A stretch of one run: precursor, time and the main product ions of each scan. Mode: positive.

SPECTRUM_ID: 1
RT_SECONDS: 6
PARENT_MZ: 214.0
Peak m/z	I(rel)
69.8	226
82.6	245
96.6	3506
98.7	618
124.7	468
142.8	676
153.8	1276
154.8	2544
155.8	2028
159.8	390
167.0	260
168.9	321
169.9	396
170.8	805
171.9	284
180.0	226
180.7	213
184.8	513
185.9	208
186.9	536
194.9	2415
195.8	7012
196.9	10000
197.9	608
198.8	289
199.9	217
213.8	209
$$$$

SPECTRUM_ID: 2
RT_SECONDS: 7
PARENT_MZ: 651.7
Peak m/z	I(rel)
263.1	293
331.2	216
333.2	432
335.3	213
349.2	379
350.3	311
351.2	4150
352.2	784
359.3	984
369.3	1656
377.3	8979
378.3	1549
395.2	3401
396.1	754
532.8	225
533.9	240
534.9	367
535.8	322
592.1	309
592.9	340
594.0	351
615.1	474
615.8	222
616.3	208
632.3	1132
633.3	10000
634.3	2263
$$$$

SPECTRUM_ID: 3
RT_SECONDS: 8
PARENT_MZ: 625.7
Peak m/z	I(rel)
305.2	256
309.3	222
333.3	868
349.2	241
350.3	345
351.2	10000
352.2	1160
369.2	3367
370.2	367
508.9	252
509.8	215
567.0	301
568.0	442
589.0	298
606.3	1340
607.4	7402
608.4	864
$$$$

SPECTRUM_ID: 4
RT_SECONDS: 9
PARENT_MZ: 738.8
Peak m/z	I(rel)
455.2	200
456.2	202
483.3	238
563.6	269
575.4	200
597.4	1965
598.4	704
615.4	347
620.1	226
621.0	327
621.9	401
622.9	329
629.5	825
669.5	285
670.8	271
679.9	338
681.0	367
691.8	228
695.3	10000
696.2	2744
701.2	304
702.0	359
703.0	245
719.6	542
720.2	435
720.7	306
721.3	225
$$$$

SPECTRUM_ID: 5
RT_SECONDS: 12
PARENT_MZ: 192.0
Peak m/z	I(rel)
62.6	259
172.8	1096
173.8	10000
174.8	1998
$$$$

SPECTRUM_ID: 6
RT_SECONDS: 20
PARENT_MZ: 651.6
Peak m/z	I(rel)
263.2	258
333.2	438
335.4	311
349.3	548
350.3	423
351.2	4031
352.2	428
359.3	886
369.3	1407
377.2	8862
378.3	1177
395.3	3384
396.2	311
532.9	259
534.0	281
536.0	222
582.9	246
583.9	211
592.1	310
593.1	257
594.0	262
604.8	259
614.0	277
615.1	571
631.7	330
632.3	1951
633.3	10000
634.3	1268
$$$$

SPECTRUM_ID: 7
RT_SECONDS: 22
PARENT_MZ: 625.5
Peak m/z	I(rel)
309.2	269
333.2	1067
337.2	363
349.1	381
350.2	734
351.2	10000
352.2	790
367.1	256
368.1	262
369.2	3564
370.2	267
558.0	245
565.9	232
566.9	279
567.9	287
589.5	338
606.3	2372
607.3	8286
608.3	1277
$$$$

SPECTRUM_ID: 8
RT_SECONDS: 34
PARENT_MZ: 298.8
Peak m/z	I(rel)
135.9	426
155.9	244
169.8	636
180.8	333
195.0	267
213.0	527
227.0	219
229.8	4333
230.8	874
232.0	311
239.0	458
240.0	211
240.9	289
252.0	212
252.8	400
254.1	226
255.1	374
263.0	304
266.0	211
268.1	284
270.1	224
271.0	652
280.1	3828
281.0	10000
282.0	1005
282.9	1282
283.9	627
298.8	1199
$$$$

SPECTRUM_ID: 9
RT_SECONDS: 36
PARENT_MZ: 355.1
Peak m/z	I(rel)
266.9	3042
267.9	536
268.9	704
284.8	10000
285.8	1971
336.0	563
336.9	1598
337.9	402
339.0	558
$$$$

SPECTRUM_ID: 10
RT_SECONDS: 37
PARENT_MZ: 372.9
Peak m/z	I(rel)
139.8	606
180.7	1013
215.9	416
257.0	439
259.9	448
287.9	393
299.1	376
303.9	1484
305.0	729
305.9	507
312.9	353
313.9	476
314.9	978
326.0	1154
326.9	360
328.1	576
329.0	335
330.0	333
333.9	340
336.0	505
340.1	1044
343.8	1355
344.8	569
345.8	671
354.0	3230
355.0	6079
356.0	10000
356.9	2727
$$$$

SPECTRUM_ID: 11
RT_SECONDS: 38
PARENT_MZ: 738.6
Peak m/z	I(rel)
591.1	459
597.4	2041
601.7	381
606.0	710
606.9	603
611.8	561
619.9	690
621.0	705
622.0	866
623.0	827
629.5	542
664.0	862
664.9	529
669.7	1248
670.8	605
679.1	811
680.1	957
681.1	753
691.9	1304
692.9	442
695.3	10000
696.4	937
700.9	710
701.8	2224
703.0	1049
719.2	2128
720.2	3220
721.1	1821
$$$$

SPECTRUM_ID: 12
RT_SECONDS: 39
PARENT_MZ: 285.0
Peak m/z	I(rel)
129.9	227
165.9	222
167.0	322
168.9	247
169.9	215
185.0	220
202.8	266
213.0	241
215.9	237
225.9	332
226.9	220
227.9	410
238.0	555
238.9	1053
240.0	430
241.0	268
242.0	245
245.9	239
256.0	415
256.9	575
257.9	268
266.0	6318
267.0	3899
267.9	3630
268.9	10000
270.0	805
284.9	476
$$$$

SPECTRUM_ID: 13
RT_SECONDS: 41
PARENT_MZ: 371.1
Peak m/z	I(rel)
114.9	485
157.9	906
180.7	891
256.0	510
257.1	707
269.9	425
273.0	359
299.7	459
302.0	506
303.0	724
304.0	416
308.0	730
310.1	1621
310.9	414
311.9	1268
313.0	881
314.0	615
324.0	378
325.0	632
326.0	879
328.0	562
334.0	629
335.0	419
343.9	878
352.1	6846
353.1	5635
354.0	1761
354.9	10000
$$$$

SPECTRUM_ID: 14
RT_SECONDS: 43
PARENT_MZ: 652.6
Peak m/z	I(rel)
333.2	343
351.2	3408
352.2	728
359.2	545
369.2	1211
370.3	357
377.2	6616
378.3	1830
379.3	336
395.3	2654
396.2	637
534.9	326
536.0	316
537.0	271
578.0	262
583.8	388
584.9	268
593.0	405
594.0	353
594.9	304
606.0	391
606.9	253
615.1	509
616.0	368
616.9	427
633.3	10000
634.3	3882
635.4	831
$$$$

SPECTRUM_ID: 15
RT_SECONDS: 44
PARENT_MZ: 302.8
Peak m/z	I(rel)
112.7	1174
139.8	527
172.9	413
174.8	898
175.8	1208
186.0	540
227.1	408
229.8	1400
231.8	772
233.0	662
243.0	2783
243.9	1675
244.8	504
245.8	2299
250.8	1986
257.0	485
258.0	693
259.1	2361
260.0	625
260.7	864
265.9	415
273.9	385
275.0	490
284.0	4971
284.9	10000
285.9	2445
286.9	375
302.8	643
$$$$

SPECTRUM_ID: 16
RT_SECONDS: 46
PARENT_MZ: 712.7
Peak m/z	I(rel)
567.3	683
570.5	872
571.5	1776
594.9	1137
596.0	1624
597.0	1129
613.3	736
637.0	768
638.9	722
642.9	750
643.9	1469
644.9	1418
653.1	1506
654.0	1322
655.0	1062
665.0	750
666.0	2048
667.0	2107
668.3	5088
669.3	10000
670.4	3018
675.0	2277
676.0	1771
677.0	1516
693.2	4031
694.1	4666
695.1	3494
696.1	1166
$$$$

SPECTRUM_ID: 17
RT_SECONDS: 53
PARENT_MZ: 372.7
Peak m/z	I(rel)
114.8	580
180.8	2201
216.0	880
244.2	539
273.0	532
299.0	764
303.9	2329
304.9	593
308.1	1062
311.9	1135
312.9	1225
313.9	1913
315.0	1053
326.0	3032
328.0	775
329.0	1187
330.9	709
334.0	600
336.0	752
339.9	2023
343.8	2515
344.9	974
345.9	567
353.2	2629
354.0	7334
355.0	6836
356.0	10000
362.8	616
$$$$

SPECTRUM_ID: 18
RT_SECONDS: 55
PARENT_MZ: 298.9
Peak m/z	I(rel)
136.0	296
155.9	203
169.9	409
180.9	240
185.0	211
208.0	216
213.0	271
213.9	232
229.8	3989
230.9	357
232.0	330
239.0	288
253.0	258
254.0	428
255.0	278
255.9	253
257.0	218
262.9	202
270.0	259
270.9	438
271.9	228
280.0	2874
280.9	10000
281.9	1263
282.9	1989
284.0	360
285.0	264
298.8	1068
$$$$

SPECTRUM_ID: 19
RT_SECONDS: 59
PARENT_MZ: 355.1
Peak m/z	I(rel)
266.9	3022
267.9	626
268.9	764
284.8	10000
285.8	2188
336.0	505
336.9	1064
337.9	303
338.9	589
$$$$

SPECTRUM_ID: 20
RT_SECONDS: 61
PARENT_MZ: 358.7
Peak m/z	I(rel)
139.9	639
176.0	729
244.9	791
245.9	699
254.0	882
271.7	1250
283.0	1226
287.8	685
289.9	4785
291.0	952
298.0	928
298.9	762
299.9	1594
300.9	1104
311.9	2175
313.0	1364
314.0	1490
315.0	1161
315.8	980
317.1	671
319.8	801
329.8	4346
330.8	1835
331.9	1387
339.9	10000
341.0	7690
342.0	5024
348.9	772
$$$$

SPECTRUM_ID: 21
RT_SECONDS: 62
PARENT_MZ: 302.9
Peak m/z	I(rel)
112.6	1210
139.9	806
173.0	318
174.8	1666
175.9	1124
185.8	580
226.9	315
229.8	1223
231.8	803
233.0	608
242.9	2808
243.9	1653
244.9	404
245.9	2062
250.8	1982
257.0	369
258.0	734
259.0	2278
260.0	919
260.8	865
265.9	377
273.9	499
275.0	435
284.1	4226
285.0	10000
286.0	3079
287.0	279
302.8	641
$$$$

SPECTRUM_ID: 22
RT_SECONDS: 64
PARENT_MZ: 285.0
Peak m/z	I(rel)
112.7	327
129.9	318
165.9	294
166.9	655
169.0	236
173.9	202
185.0	557
215.0	211
216.8	379
226.0	283
226.9	506
227.9	518
238.0	652
239.0	1289
239.9	543
240.9	392
242.0	238
247.9	338
248.9	290
255.9	406
256.9	1178
257.8	527
266.0	10000
266.9	7046
268.0	2546
268.9	7900
269.9	371
284.8	519
$$$$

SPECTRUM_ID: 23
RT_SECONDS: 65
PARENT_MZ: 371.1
Peak m/z	I(rel)
139.8	1094
158.0	1428
180.8	2131
234.9	1423
253.9	890
255.9	1769
256.9	1552
299.8	783
301.9	1129
303.0	1622
309.9	4534
311.1	822
311.9	2808
312.9	2273
314.0	1052
323.9	827
325.0	798
326.0	2042
326.9	831
327.9	1299
329.1	944
333.9	2803
341.9	1083
343.8	1730
352.1	10000
353.0	9263
354.0	4683
355.0	9512
$$$$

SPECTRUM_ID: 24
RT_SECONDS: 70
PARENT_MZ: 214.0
Peak m/z	I(rel)
96.7	1067
124.7	294
139.9	305
142.9	510
153.9	1801
154.9	2435
155.9	3970
157.0	267
158.0	394
159.0	227
159.9	439
166.9	251
167.9	220
168.8	464
169.8	560
171.0	1699
172.0	598
184.9	720
185.8	349
186.9	715
194.9	3467
195.8	8813
196.9	10000
198.0	262
198.9	235
213.9	234
$$$$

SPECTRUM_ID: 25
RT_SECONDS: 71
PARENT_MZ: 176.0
Peak m/z	I(rel)
59.8	2898
62.7	2083
69.8	443
73.8	3594
80.8	591
92.8	451
94.9	502
104.9	1208
106.9	359
114.8	500
115.8	2113
116.8	394
118.8	3230
119.9	363
128.9	441
129.9	2045
130.8	850
131.8	2269
132.8	5527
133.9	593
146.8	6211
147.9	1396
149.9	459
156.9	10000
157.9	6602
158.9	6675
159.9	1598
160.9	538
$$$$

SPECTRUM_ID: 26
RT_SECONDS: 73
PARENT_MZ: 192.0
Peak m/z	I(rel)
62.7	238
172.8	1240
173.8	10000
174.8	1909
$$$$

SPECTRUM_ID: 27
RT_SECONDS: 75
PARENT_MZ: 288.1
Peak m/z	I(rel)
139.9	219
158.8	10000
159.8	562
173.9	742
208.9	317
212.0	251
213.9	516
214.9	226
220.7	223
227.9	331
228.9	376
229.8	5239
230.9	395
241.0	254
243.0	209
244.0	339
261.9	231
269.0	6621
270.0	4763
271.0	2053
$$$$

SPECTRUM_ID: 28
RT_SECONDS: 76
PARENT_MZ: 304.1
Peak m/z	I(rel)
112.7	1592
139.9	701
174.8	10000
175.8	999
185.9	622
189.8	1289
229.9	1296
232.0	754
232.9	634
243.0	3513
244.0	1223
244.9	1028
245.8	2825
246.8	420
250.8	2299
257.0	358
258.0	833
259.0	2910
260.0	1730
260.9	1594
274.0	814
274.9	523
276.0	312
276.9	310
285.0	9873
285.9	6216
286.9	2615
303.8	291
$$$$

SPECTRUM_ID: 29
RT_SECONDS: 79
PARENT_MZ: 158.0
Peak m/z	I(rel)
70.7	223
72.8	230
73.8	5811
74.8	1062
96.7	262
98.7	502
99.8	356
111.9	1683
112.8	4858
113.8	10000
114.8	494
128.8	792
129.8	240
130.8	517
131.7	685
138.8	423
139.8	206
$$$$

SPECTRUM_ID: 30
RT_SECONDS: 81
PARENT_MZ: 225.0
Peak m/z	I(rel)
73.8	613
96.7	864
98.7	895
128.9	254
154.9	233
157.9	1550
164.7	1697
166.8	258
175.7	613
179.9	643
180.9	1715
181.9	662
183.0	369
192.9	525
196.0	804
196.9	1216
197.8	562
198.8	1022
205.9	4263
206.8	4500
207.8	2128
208.9	10000
209.9	3171
210.8	9810
211.9	728
212.9	952
214.9	325
224.9	476
$$$$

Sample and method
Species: Vibrio coralliilyticus
Mass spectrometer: LTQ FT
Sample: method: flow-probe liquid microjunction sampling, LTQ FT, MS1; material: microbial culture
Project: 40 Microbial Strains Worldwide Real-Time Metabolomics Using Flow-Probe Raw Thermo Files
